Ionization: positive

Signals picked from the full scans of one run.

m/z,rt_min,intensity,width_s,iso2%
184.112,7.14,1.4e4,3,-
413.218,7.14,1.1e4,2,14
344.260,7.14,6.4e3,6,-
217.104,7.14,6.4e3,3,-
294.670,7.14,3.9e4,4,-
550.628,7.14,1.9e4,3,-
311.257,7.14,1.8e4,4,-
237.219,7.14,1.3e4,4,-
634.335,7.14,8.0e3,4,-
488.358,7.15,2.0e4,5,-
706.524,7.15,1.4e4,4,-
329.268,7.15,1.1e4,4,-
634.344,7.15,7.1e3,3,-
339.288,7.16,8.2e3,18,-
475.280,7.16,8.0e3,6,-
428.335,7.16,7.5e3,22,-
234.040,7.16,6.5e3,21,-
371.264,7.16,1.2e4,33,-
399.770,7.16,1.0e4,9,-
342.179,7.19,7.9e3,4,-
341.179,7.19,3.6e4,3,-
325.200,7.19,7.0e3,4,33
267.210,7.19,6.4e3,2,-
285.221,7.20,1.7e4,4,-
359.151,7.20,1.2e4,3,-
388.392,7.20,8.0e3,3,-
808.581,7.20,5.1e4,7,-
867.540,7.20,1.3e4,6,-
754.533,7.20,1.3e4,7,-
780.547,7.21,2.8e4,7,-
253.652,7.21,2.0e4,4,-
806.564,7.21,1.4e4,8,-
502.261,7.21,9.2e3,5,-
893.554,7.21,6.6e3,6,-
295.317,7.21,1.7e4,4,-
450.333,7.21,1.5e4,4,-
931.647,7.21,1.4e4,3,-
788.610,7.21,1.2e4,12,-
244.654,7.21,9.7e3,4,-
478.327,7.21,9.5e3,17,-
467.831,7.22,5.6e4,4,-
445.269,7.22,3.8e4,4,11
312.326,7.22,2.9e4,4,-
448.320,7.22,2.8e4,3,-
488.535,7.22,2.1e4,3,-
969.593,7.22,2.0e4,3,27
467.938,7.22,1.9e4,4,-
732.551,7.22,1.6e4,23,-
484.251,7.22,1.5e4,5,-
477.313,7.22,1.3e4,4,-
265.166,7.22,9.7e3,4,-
300.289,7.22,7.0e3,4,-
423.287,7.22,6.8e3,3,-
746.596,7.22,5.8e3,8,-
522.249,7.22,2.8e4,5,44
392.292,7.22,1.5e4,4,-
751.393,7.22,8.6e3,3,20
429.780,7.22,7.7e3,3,-
506.298,7.22,7.1e3,4,-
567.267,7.22,6.8e3,4,-
868.543,7.22,6.3e3,6,-
469.116,7.22,6.1e3,3,-
470.553,7.22,5.9e3,2,-
261.640,7.23,9.5e3,3,-
534.305,7.23,9.2e3,4,-
987.567,7.23,6.4e3,4,70
530.358,7.24,5.2e4,4,-
727.563,7.24,1.3e4,6,-
273.663,7.24,8.5e3,4,-
379.283,7.25,1.9e4,3,-
832.577,7.25,9.5e3,8,-
209.120,7.25,6.8e3,4,-
274.673,7.25,1.2e4,4,-
401.269,7.25,1.1e4,4,-
733.401,7.25,9.9e3,3,-
341.303,7.26,2.6e4,11,-
197.173,7.26,1.8e4,60,-
564.263,7.26,1.5e4,8,-
125.082,7.26,9.4e3,15,-
548.294,7.27,4.5e4,11,-
485.112,7.27,3.9e4,3,23
282.635,7.27,1.9e4,9,-
279.233,7.28,6.4e4,5,-
335.148,7.28,8.1e3,3,-
342.307,7.28,6.0e3,11,-
317.179,7.29,1.2e4,4,-
340.394,7.29,1.1e4,3,-
142.977,7.29,8.3e3,6,-
265.653,7.30,6.8e3,3,-
751.408,7.30,1.1e4,4,-
261.130,7.30,6.0e3,2,-
514.326,7.31,2.5e4,4,-
492.575,7.31,6.0e3,3,-
197.121,7.32,4.7e4,3,-
206.107,7.32,6.0e3,4,-
263.237,7.32,6.4e4,3,-
377.265,7.32,5.4e4,3,-
355.286,7.32,2.8e4,4,-
439.236,7.32,2.6e4,3,7
650.439,7.32,9.8e3,5,-
534.384,7.32,7.2e3,4,-
337.273,7.33,5.7e4,3,-
245.227,7.33,3.2e4,3,-
536.406,7.33,1.4e4,4,-
374.259,7.33,9.5e3,3,-
189.130,7.33,9.3e3,3,-
326.304,7.35,9.5e3,5,-
493.319,7.36,2.4e4,2,-
344.258,7.36,7.7e3,5,-
229.139,7.36,6.2e3,3,-
142.982,7.37,7.3e3,5,-
143.958,7.38,7.6e3,41,-
217.104,7.38,8.1e3,10,-
229.142,7.38,6.0e3,3,-
361.234,7.39,1.5e4,18,-
478.329,7.39,8.9e3,17,-
496.338,7.40,1.5e4,4,-
184.985,7.40,8.3e3,29,-
735.417,7.40,2.4e4,3,12
494.353,7.42,9.3e3,3,-
538.386,7.42,2.0e4,4,-
493.326,7.43,3.0e4,7,-
229.142,7.43,6.2e3,6,-
560.374,7.43,8.3e3,3,-
413.269,7.44,1.1e4,15,-
351.219,7.45,2.4e4,3,16
435.180,7.45,7.5e3,5,-
518.360,7.46,2.7e4,4,-
329.574,7.46,1.9e4,3,-
293.225,7.46,1.9e4,3,-
383.166,7.46,1.2e4,4,-
768.579,7.46,7.5e3,5,-
259.166,7.46,6.6e3,3,-
269.224,7.46,6.1e3,5,-
383.170,7.46,1.2e4,3,-
413.264,7.46,1.0e4,3,-
215.179,7.46,6.9e3,2,-
247.167,7.46,6.8e3,4,-
259.170,7.46,6.4e3,3,-
128.061,7.46,5.9e3,4,-
480.343,7.47,2.1e4,5,-
305.248,7.48,2.2e4,3,-
562.419,7.48,7.9e3,5,-
450.293,7.49,7.1e3,14,-
679.416,7.49,6.7e3,2,-
428.331,7.50,6.0e3,5,-
103.956,7.50,1.4e4,60,-
338.341,7.51,1.3e4,2,-
151.032,7.51,9.4e3,3,-
310.310,7.51,9.1e3,5,-
241.882,7.51,8.6e3,1,-
280.095,7.51,8.6e3,4,-
77.037,7.51,6.3e3,2,-
343.286,7.51,2.1e4,16,-
215.092,7.51,5.9e3,12,-
413.265,7.52,1.1e4,2,-
185.115,7.52,7.1e3,20,-
378.297,7.52,6.3e3,9,-
484.436,7.52,1.5e4,4,-
255.229,7.52,1.1e4,3,-
381.300,7.52,7.2e3,4,-
334.205,7.52,7.1e3,3,-
354.173,7.52,6.8e3,3,-
219.210,7.53,2.8e4,4,-
311.151,7.53,2.0e4,2,38
352.178,7.53,1.9e4,3,-
484.440,7.53,1.5e4,3,-
318.226,7.53,7.2e3,3,-
293.178,7.53,6.8e3,2,-
510.450,7.54,1.3e4,4,-
714.739,7.55,2.0e4,2,-
159.076,7.55,1.9e4,3,-
735.670,7.55,1.8e4,3,-
473.413,7.55,1.6e4,2,-
753.359,7.55,9.3e3,3,-
360.209,7.55,8.4e3,3,-
633.522,7.55,6.9e3,4,-
368.198,7.56,3.3e4,3,-
721.218,7.56,3.0e4,2,-
377.186,7.56,2.3e4,3,-
804.399,7.56,1.2e4,3,14
378.187,7.56,1.1e4,3,-
325.137,7.56,9.5e3,3,-
529.253,7.56,7.1e3,3,-
455.182,7.56,3.0e4,3,-
261.130,7.57,9.1e3,14,-
757.373,7.57,7.0e3,4,-
755.366,7.57,5.8e3,5,-
359.166,7.58,2.9e4,4,-
259.166,7.58,2.6e4,3,-
327.215,7.58,2.6e4,4,-
306.572,7.58,2.4e4,3,-
207.137,7.58,2.0e4,3,-
669.417,7.58,1.8e4,7,8
717.678,7.58,1.7e4,2,-
627.533,7.58,1.4e4,31,-
603.533,7.58,1.2e4,35,-
245.224,7.58,1.1e4,4,-
128.061,7.58,1.1e4,3,-
223.167,7.58,9.9e3,2,-
577.519,7.58,9.4e3,21,-
203.178,7.58,9.2e3,4,-
135.116,7.58,8.3e3,4,-
171.116,7.58,8.1e3,3,-
177.163,7.58,7.7e3,4,-
209.152,7.58,7.3e3,3,-
121.100,7.58,7.1e3,4,-
175.147,7.58,6.1e3,3,-
235.169,7.58,4.0e4,3,-
733.379,7.58,3.3e4,3,-
118.065,7.58,3.0e4,42,-
259.170,7.58,2.6e4,3,-
605.548,7.58,1.3e4,16,-
217.158,7.58,1.3e4,1,-
245.227,7.58,1.2e4,4,-
115.053,7.58,1.0e4,4,-
813.683,7.58,9.9e3,9,28
131.084,7.58,8.9e3,4,-
249.185,7.58,8.6e3,4,-
261.127,7.58,8.4e3,3,-
365.160,7.58,8.3e3,4,-
411.179,7.58,8.1e3,6,-
769.573,7.58,7.7e3,2,-
191.179,7.58,6.7e3,4,-
91.054,7.58,6.4e3,4,-
732.550,7.59,4.3e4,46,-
184.072,7.59,1.6e4,59,-
687.387,7.59,1.4e4,4,51
746.594,7.59,1.2e4,8,14
502.326,7.59,1.0e4,4,-
789.623,7.59,9.1e3,44,-
185.129,7.59,9.0e3,2,-
675.431,7.59,8.5e3,4,-
876.563,7.59,7.9e3,4,-
670.418,7.59,7.5e3,6,-
346.271,7.59,5.9e3,4,-
480.344,7.59,5.1e4,3,-
782.851,7.59,9.5e3,3,-
417.199,7.59,7.3e3,4,-
851.551,7.60,7.4e3,4,-
282.281,7.61,3.5e4,4,-
425.285,7.61,1.8e4,4,-
234.037,7.62,9.4e3,5,-
546.485,7.63,7.4e3,5,-
229.139,7.63,6.9e3,12,-
270.279,7.64,6.4e3,5,-
369.208,7.65,1.5e4,3,-
343.787,7.65,9.1e3,49,-
385.180,7.65,6.2e3,2,-
387.181,7.65,2.3e4,3,35
506.357,7.66,8.1e3,5,-
375.225,7.66,4.5e4,3,-
217.104,7.67,8.5e3,6,-
443.213,7.67,8.3e3,2,-
147.116,7.67,1.1e4,3,-
768.571,7.68,3.9e4,4,-
834.598,7.68,3.2e4,4,-
335.166,7.68,3.0e4,4,-
804.550,7.68,2.2e4,4,-
835.658,7.68,1.8e4,3,27
376.320,7.68,1.6e4,4,-
666.479,7.68,1.4e4,4,-
175.146,7.68,1.3e4,4,-
161.132,7.68,1.3e4,3,-
189.162,7.68,1.2e4,3,-
742.534,7.68,1.1e4,5,-
724.518,7.68,1.1e4,35,-
193.157,7.68,1.0e4,3,-
149.131,7.68,9.8e3,3,-
207.174,7.68,9.5e3,3,-
133.100,7.68,8.5e3,3,-
744.594,7.68,8.2e3,19,-
341.163,7.68,7.5e3,5,-
303.213,7.68,7.1e3,2,-
105.069,7.68,6.8e3,4,-
360.223,7.68,6.7e3,4,-
263.530,7.68,6.5e3,2,-
165.126,7.68,6.5e3,4,-
764.547,7.68,6.3e3,4,-
119.084,7.68,6.1e3,4,-
218.151,7.68,5.9e3,5,-
543.476,7.68,5.8e3,3,-
281.247,7.68,5.0e4,3,-
325.211,7.68,4.6e4,3,-
782.851,7.68,4.5e4,3,-
756.545,7.68,3.8e4,4,-
319.193,7.68,2.9e4,4,-
788.620,7.68,2.2e4,4,-
766.566,7.68,2.2e4,4,-
876.566,7.68,1.8e4,4,24
812.608,7.68,1.5e4,42,-
723.493,7.68,1.5e4,4,-
725.831,7.68,1.4e4,3,-
790.562,7.68,1.4e4,4,75
340.163,7.68,1.2e4,4,-
707.370,7.68,1.2e4,3,-
830.565,7.68,1.1e4,4,-
740.554,7.68,1.0e4,4,-
793.547,7.68,1.0e4,4,-
437.193,7.68,9.9e3,21,-
816.585,7.68,9.6e3,4,67
163.148,7.68,9.2e3,4,-
808.868,7.68,9.2e3,3,-
179.142,7.68,9.2e3,3,-
344.242,7.68,8.6e3,4,25
822.523,7.68,8.5e3,4,-
813.684,7.68,7.8e3,32,-
221.227,7.68,7.7e3,3,-
461.191,7.68,7.7e3,3,-
641.380,7.68,6.0e3,2,-
850.551,7.69,4.5e4,4,-
361.234,7.69,2.0e4,56,-
393.198,7.69,1.5e4,3,-
792.583,7.69,1.3e4,3,-
848.538,7.69,1.3e4,4,-
707.377,7.69,1.2e4,3,-
639.387,7.69,1.1e4,4,-
824.540,7.69,9.5e3,5,-
413.265,7.69,2.2e4,32,-
261.130,7.69,8.8e3,8,-
247.241,7.70,9.8e3,3,-
752.527,7.70,6.2e3,7,-
357.300,7.71,3.4e4,3,-
582.367,7.71,7.9e3,29,-
383.206,7.71,6.1e3,4,-
537.338,7.72,3.4e4,23,-
407.314,7.72,9.5e3,2,-
429.295,7.72,9.0e3,3,-
415.233,7.73,8.5e3,4,17
353.265,7.73,1.1e4,4,-
708.488,7.77,1.3e4,50,-
510.356,7.77,5.8e4,4,-
383.201,7.77,6.6e3,16,-
261.127,7.78,8.6e3,2,-
583.323,7.78,7.5e3,14,-
538.482,7.78,6.3e3,2,-
492.346,7.78,6.0e3,3,-
215.092,7.78,5.9e3,10,-
229.139,7.78,8.1e3,6,-
512.499,7.79,3.5e4,3,7
210.128,7.79,1.2e4,3,-
574.384,7.79,2.9e4,4,-
438.502,7.79,7.5e3,3,-
584.472,7.79,6.1e3,3,-
383.208,7.79,5.9e3,3,-
427.303,7.80,7.7e3,45,-
104.106,7.80,1.1e4,6,-
484.471,7.80,9.1e3,3,-
331.262,7.81,3.6e4,3,-
375.225,7.81,2.5e4,3,-
387.182,7.81,6.4e3,3,-
247.241,7.81,2.2e4,4,-
341.303,7.81,1.1e4,17,-
441.251,7.81,1.1e4,3,-
540.450,7.81,6.2e3,4,-
265.253,7.82,6.4e4,3,-
379.283,7.82,6.2e4,3,3
376.273,7.82,6.9e3,2,-
536.370,7.82,6.2e4,4,-
558.352,7.82,2.5e4,4,-
494.316,7.82,1.1e4,16,-
447.247,7.82,9.4e3,16,-
69.994,7.83,5.9e3,23,-
626.395,7.83,6.5e3,21,-
351.225,7.84,2.1e4,4,-
623.314,7.84,1.9e4,20,-
600.402,7.84,1.4e4,3,-
289.250,7.84,1.3e4,3,-
501.372,7.84,6.0e3,4,-
363.182,7.84,4.0e4,3,34
578.417,7.84,2.7e4,4,-
600.396,7.84,1.4e4,4,-
345.210,7.84,6.0e3,4,-
457.348,7.85,7.0e3,4,-
371.101,7.86,2.2e4,3,21
539.349,7.86,1.9e4,4,-
356.068,7.86,6.6e3,3,-
559.130,7.87,4.5e4,3,33
355.071,7.87,2.0e4,3,-
167.987,7.87,6.6e3,23,-
746.595,7.87,1.2e4,41,-
98.960,7.88,2.3e4,24,-
143.958,7.88,1.1e4,24,-
100.956,7.88,9.1e3,25,-
90.506,7.89,5.6e4,24,-
165.990,7.89,1.3e4,99,-
623.535,7.89,7.7e3,3,-
91.505,7.90,2.1e4,24,-
489.360,7.90,8.7e3,76,-
100.510,7.90,6.2e3,23,-
141.983,7.91,4.0e4,25,-
406.264,7.91,7.9e3,38,-
605.547,7.91,6.1e3,14,-
383.206,7.92,6.1e3,3,-
766.564,7.92,5.9e3,3,-
565.364,7.92,1.9e4,3,10
217.104,7.92,1.2e4,13,-
261.130,7.92,9.4e3,16,-
229.142,7.92,9.2e3,3,-
536.376,7.93,8.8e3,2,-
